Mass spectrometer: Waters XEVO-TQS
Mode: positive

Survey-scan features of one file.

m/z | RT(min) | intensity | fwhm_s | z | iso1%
392.107 | 9.16 | 1.5e7 | 62 | - | -
314.213 | 9.16 | 1.5e7 | 35 | - | -
344.488 | 9.16 | 1.5e7 | 32 | - | -
346.600 | 9.16 | 1.4e7 | 20 | - | -
313.829 | 9.16 | 1.4e7 | 19 | - | -
149.272 | 9.16 | 1.3e7 | 21 | - | -
401.644 | 9.16 | 1.3e7 | 21 | - | -
342.823 | 9.17 | 7.5e7 | 51 | - | -
285.027 | 9.17 | 6.4e7 | 65 | - | -
342.759 | 9.17 | 6.3e7 | 56 | - | -
285.347 | 9.17 | 6.0e7 | 54 | - | -
284.963 | 9.17 | 5.7e7 | 65 | - | -
400.556 | 9.17 | 5.6e7 | 29 | - | -
285.091 | 9.17 | 5.5e7 | 68 | - | -
284.899 | 9.17 | 5.5e7 | 67 | - | -
285.283 | 9.17 | 5.5e7 | 66 | - | -
284.771 | 9.17 | 5.4e7 | 63 | - | -
285.219 | 9.17 | 5.4e7 | 70 | - | -
285.155 | 9.17 | 5.4e7 | 69 | - | -
284.835 | 9.17 | 5.1e7 | 63 | - | -
285.411 | 9.17 | 5.0e7 | 51 | - | -
284.707 | 9.17 | 4.6e7 | 62 | - | -
400.812 | 9.17 | 4.2e7 | 31 | - | -
400.876 | 9.17 | 4.2e7 | 33 | - | -
285.475 | 9.17 | 3.9e7 | 54 | - | -
348.648 | 9.17 | 3.4e7 | 76 | - | -
401.388 | 9.17 | 3.4e7 | 29 | - | -
270.690 | 9.17 | 2.4e7 | 28 | - | -
271.010 | 9.17 | 2.3e7 | 33 | - | -
361.705 | 9.17 | 1.7e7 | 83 | - | -
387.179 | 9.19 | 1.3e8 | 92 | - | -
242.591 | 9.19 | 3.0e7 | 67 | - | -
270.818 | 9.19 | 2.6e7 | 29 | - | -
270.946 | 9.19 | 2.4e7 | 27 | - | -
359.593 | 9.19 | 2.3e7 | 78 | - | -
270.562 | 9.19 | 2.0e7 | 26 | - | -
271.266 | 9.19 | 2.0e7 | 33 | - | -
270.626 | 9.19 | 2.0e7 | 36 | - | -
361.961 | 9.19 | 2.0e7 | 78 | - | -
362.025 | 9.19 | 1.9e7 | 77 | - | -
